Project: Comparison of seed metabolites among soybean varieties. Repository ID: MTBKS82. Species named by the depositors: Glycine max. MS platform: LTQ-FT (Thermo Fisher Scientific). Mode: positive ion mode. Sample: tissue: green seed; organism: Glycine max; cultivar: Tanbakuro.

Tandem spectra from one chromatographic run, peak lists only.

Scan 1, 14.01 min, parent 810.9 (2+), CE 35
308.2(27) 421.4(20) 456.2(26) 665.9(128) 666.5(80) 667.6(23) 680.1(581) 681.1(156) 714.6(22) 722.5(175) 723.6(67) 727.7(60) 728.8(32) 736.6(999) 737.7(200) 788.1(146) 789.3(38) 792.9(36) 793.7(81) 994.6(58) 1065.6(82) 1066.6(36) 1136.7(20) 1164.6(187) 1165.6(106) 1166.6(51) 1221.6(84) 1222.7(65)

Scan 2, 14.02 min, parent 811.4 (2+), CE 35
308.2(38) 456.4(22) 538.4(21) 555.4(19) 665.8(65) 666.5(102) 671.3(20) 679.8(358) 680.6(340) 681.5(49) 722.6(170) 723.6(47) 728.1(47) 736.6(999) 737.6(184) 788.1(219) 789.1(51) 793.2(71) 794.2(40) 994.5(39) 1065.5(103) 1066.6(51) 1136.6(24) 1164.5(177) 1165.6(80) 1166.6(39) 1221.6(72) 1222.6(54)

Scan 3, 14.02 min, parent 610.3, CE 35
174.2(26) 192.2(24) 195.1(146) 224.2(46) 236.2(95) 336.2(23) 348.3(21) 365.2(147) 366.3(53) 368.2(97) 369.3(33) 381.4(20) 395.3(31) 396.5(92) 397.3(951) 398.3(249) 399.3(31) 404.3(29) 434.3(26) 436.2(103) 437.3(41) 448.3(999) 449.3(252) 450.3(41) 577.3(277) 578.3(75) 591.4(31) 592.4(30)

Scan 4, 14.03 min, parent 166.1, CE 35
120.1(999) 121.1(85) 149.0(47)

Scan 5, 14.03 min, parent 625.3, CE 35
195.1(68) 294.0(24) 349.0(22) 353.3(23) 381.4(133) 395.3(145) 396.5(48) 411.3(77) 413.3(534) 414.3(180) 415.3(29) 429.4(23) 448.4(58) 450.3(21) 502.8(37) 516.4(35) 517.3(22) 536.0(21) 560.1(23) 593.3(195) 594.3(55) 606.8(216) 607.4(999) 608.4(434) 609.4(29) 610.9(25) 615.4(141) 616.1(38)

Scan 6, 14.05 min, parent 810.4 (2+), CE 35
308.3(58) 538.5(39) 665.9(169) 666.6(163) 679.8(496) 680.5(626) 681.4(41) 722.6(199) 723.5(43) 727.8(96) 728.6(53) 736.4(945) 737.1(999) 788.2(255) 789.1(76) 793.3(98) 794.4(52) 994.5(62) 995.5(49) 1065.5(173) 1066.5(59) 1164.6(297) 1165.6(172) 1166.6(55) 1221.7(123) 1222.6(79) 1223.6(68) 1358.7(29)

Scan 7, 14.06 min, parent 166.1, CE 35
120.0(999) 121.1(83) 149.1(46)

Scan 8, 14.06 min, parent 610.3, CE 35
174.2(24) 195.1(135) 196.1(15) 236.3(72) 333.3(15) 336.4(35) 348.2(18) 365.3(117) 366.3(31) 368.1(84) 369.3(18) 381.3(19) 395.4(51) 397.2(999) 398.3(195) 399.3(30) 413.2(18) 434.2(22) 436.2(126) 437.2(18) 448.3(883) 449.4(250) 450.3(26) 576.7(23) 577.3(202) 578.3(83) 592.3(40) 593.4(16)

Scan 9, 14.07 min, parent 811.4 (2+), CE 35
308.3(24) 456.3(22) 538.5(17) 665.8(115) 666.6(86) 679.8(369) 680.6(348) 682.2(18) 722.6(138) 723.6(59) 727.5(46) 736.6(999) 737.6(190) 788.2(168) 789.1(48) 792.9(40) 793.6(103) 994.5(29) 995.5(20) 1065.5(108) 1066.6(29) 1067.5(18) 1164.6(170) 1165.6(120) 1166.6(44) 1221.6(73) 1222.6(62) 1223.6(25)

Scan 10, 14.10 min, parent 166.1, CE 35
120.1(999) 121.1(89) 149.1(47)

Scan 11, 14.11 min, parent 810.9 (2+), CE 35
308.3(41) 456.3(46) 666.1(272) 667.1(72) 679.9(604) 680.6(579) 681.7(40) 722.6(251) 723.4(64) 727.7(93) 736.3(985) 737.2(999) 788.0(256) 789.0(74) 793.1(49) 793.7(117) 794.6(39) 994.5(68) 995.5(37) 1065.5(137) 1066.5(69) 1067.4(29) 1164.6(315) 1165.6(196) 1166.6(55) 1221.6(165) 1222.6(69) 1223.7(32)

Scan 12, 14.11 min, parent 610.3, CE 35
174.3(40) 192.2(20) 195.2(161) 224.3(34) 236.3(78) 365.3(123) 366.3(43) 368.1(108) 369.2(21) 380.4(17) 381.2(18) 395.3(48) 396.3(66) 397.3(912) 398.3(217) 399.4(34) 404.2(24) 434.3(29) 436.2(105) 437.4(21) 448.3(999) 449.3(250) 450.3(45) 560.5(23) 577.3(235) 578.2(68) 579.3(23) 591.4(42)

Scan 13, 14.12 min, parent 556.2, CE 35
166.2(999) 167.2(35) 181.0(12) 219.3(12) 260.2(12) 260.8(15) 279.2(124) 331.3(13) 355.3(17) 374.4(14) 391.0(943) 483.4(24) 536.0(24) 538.0(28)

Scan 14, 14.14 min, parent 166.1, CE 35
120.1(999) 121.1(81) 149.0(51)

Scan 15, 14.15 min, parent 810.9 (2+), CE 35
665.9(201) 666.6(242) 679.8(532) 680.6(670) 681.6(52) 714.3(56) 722.6(356) 723.5(57) 727.5(54) 728.2(128) 736.4(867) 737.1(999) 737.9(77) 780.6(42) 788.0(161) 788.6(147) 793.3(155) 794.0(70) 994.5(87) 995.5(69) 1065.5(124) 1066.6(78) 1164.0(50) 1164.6(245) 1165.6(244) 1166.7(78) 1221.6(149) 1222.6(107)

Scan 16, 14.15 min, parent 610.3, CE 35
174.2(31) 192.3(18) 195.1(148) 196.1(29) 204.3(23) 224.3(20) 236.2(92) 336.5(20) 353.3(22) 365.2(117) 366.3(35) 368.4(134) 369.6(31) 380.4(25) 395.4(20) 397.3(999) 398.3(195) 399.2(31) 435.5(23) 436.3(83) 437.3(26) 448.3(913) 449.3(248) 450.3(54) 577.3(259) 578.3(67) 591.4(23) 592.4(34)

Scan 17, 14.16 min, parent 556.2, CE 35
166.2(725) 167.2(63) 260.8(12) 278.6(14) 279.3(14) 299.9(12) 357.9(17) 359.7(17) 391.1(999) 392.0(17) 424.2(23) 481.4(13) 496.5(29) 538.6(19) 539.4(19) 540.6(21)

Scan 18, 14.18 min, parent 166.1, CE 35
120.1(999) 121.1(91) 149.2(41)

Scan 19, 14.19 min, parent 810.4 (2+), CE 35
308.3(30) 456.2(27) 538.4(21) 666.2(159) 667.2(32) 671.5(28) 680.1(539) 681.0(128) 722.7(187) 723.6(40) 727.8(56) 736.6(999) 737.6(242) 788.0(174) 788.8(66) 793.2(69) 794.2(50) 994.5(33) 995.4(32) 1065.6(91) 1066.6(35) 1067.4(24) 1164.6(190) 1165.6(124) 1166.6(28) 1221.6(88) 1222.6(65) 1223.7(24)

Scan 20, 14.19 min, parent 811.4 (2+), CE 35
538.2(32) 555.4(20) 666.0(133) 666.8(118) 671.1(30) 680.1(619) 680.9(118) 681.7(44) 722.7(135) 723.6(46) 727.8(58) 728.7(22) 736.7(999) 737.6(186) 787.9(107) 788.7(145) 793.2(66) 793.9(37) 994.4(54) 995.6(28) 1065.6(96) 1066.6(45) 1136.5(22) 1164.5(190) 1165.6(145) 1166.7(41) 1221.7(75) 1222.6(64)

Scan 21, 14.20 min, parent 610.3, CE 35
174.1(17) 192.2(18) 195.2(179) 224.3(21) 236.2(100) 336.2(16) 337.4(19) 348.3(22) 365.2(149) 366.3(29) 367.4(16) 368.4(98) 380.4(20) 395.3(28) 397.3(999) 398.3(220) 399.3(39) 413.4(19) 434.4(22) 436.2(130) 437.2(25) 448.2(906) 449.3(236) 450.3(31) 577.3(220) 578.3(71) 591.4(20) 593.3(20)

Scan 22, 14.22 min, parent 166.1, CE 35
120.1(999) 121.1(93) 149.1(44)

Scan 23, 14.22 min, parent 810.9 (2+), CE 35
308.3(61) 439.3(38) 456.3(43) 666.2(335) 679.8(604) 680.6(595) 681.5(58) 722.4(151) 723.0(162) 727.7(82) 736.4(972) 737.1(999) 737.9(88) 788.1(210) 788.9(88) 792.8(78) 793.7(150) 794.6(50) 994.6(92) 995.6(61) 1065.5(183) 1066.5(94) 1164.6(411) 1165.6(170) 1166.6(66) 1221.7(132) 1222.6(71) 1223.7(65)

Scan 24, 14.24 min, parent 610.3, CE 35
174.1(22) 195.1(165) 196.3(23) 224.3(25) 236.3(66) 336.3(28) 364.4(32) 365.3(134) 366.4(43) 368.2(87) 369.2(31) 395.3(51) 396.5(105) 397.3(983) 398.3(295) 399.3(36) 413.3(22) 435.6(27) 436.2(149) 437.2(27) 448.3(999) 449.3(325) 450.3(37) 577.4(287) 578.4(75) 591.4(39) 592.3(23) 593.4(29)

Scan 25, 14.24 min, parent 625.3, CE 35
195.2(53) 254.3(17) 292.2(16) 304.4(17) 320.4(18) 321.2(14) 322.3(30) 352.0(17) 354.3(26) 363.4(51) 368.3(21) 381.2(103) 395.3(130) 396.4(28) 411.2(101) 413.2(514) 414.3(177) 448.4(16) 449.4(15) 450.4(20) 576.4(13) 591.3(18) 593.3(187) 594.2(36) 597.3(17) 607.3(999) 608.3(343) 609.3(23)

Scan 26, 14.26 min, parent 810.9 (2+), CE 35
308.4(38) 439.2(30) 456.3(20) 666.2(157) 666.9(25) 671.9(21) 679.8(325) 680.5(336) 681.5(43) 722.4(102) 723.3(100) 728.2(56) 736.6(999) 737.5(122) 738.2(34) 788.1(175) 789.3(35) 792.8(35) 793.5(79) 994.4(44) 995.5(32) 1065.6(85) 1066.6(51) 1164.6(182) 1165.6(107) 1166.6(34) 1221.7(99) 1222.7(47)

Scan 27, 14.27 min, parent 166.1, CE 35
120.0(999) 121.1(88) 149.1(49)

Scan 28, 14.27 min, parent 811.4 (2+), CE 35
308.2(28) 456.2(22) 665.9(93) 666.6(129) 680.1(589) 681.1(144) 682.0(30) 722.4(62) 723.1(114) 727.9(87) 736.6(999) 737.6(215) 787.9(102) 788.7(124) 789.7(24) 792.7(37) 793.5(57) 994.5(49) 995.6(25) 1065.5(105) 1066.5(48) 1067.6(24) 1164.6(225) 1165.5(124) 1166.6(66) 1221.7(111) 1222.6(56) 1223.6(26)

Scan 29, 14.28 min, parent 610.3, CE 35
174.1(30) 195.1(164) 224.2(30) 236.3(46) 336.3(23) 337.2(23) 348.4(29) 365.3(143) 366.3(48) 368.3(110) 369.3(22) 380.3(27) 395.3(54) 396.7(124) 397.3(999) 398.3(290) 399.3(33) 404.4(24) 434.3(23) 436.2(160) 437.2(22) 448.3(953) 449.3(266) 450.4(56) 577.3(240) 578.4(96) 591.3(31) 592.4(37)

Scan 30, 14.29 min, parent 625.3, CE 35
192.1(13) 195.1(41) 263.8(17) 294.1(21) 295.3(14) 322.1(30) 349.3(20) 353.3(18) 363.5(17) 368.2(13) 381.3(55) 382.3(13) 395.3(222) 396.3(57) 411.3(63) 413.2(605) 414.3(154) 415.5(13) 437.3(19) 448.4(14) 450.4(13) 575.4(18) 576.7(14) 593.4(161) 594.3(49) 605.2(20) 607.4(999) 608.5(412)
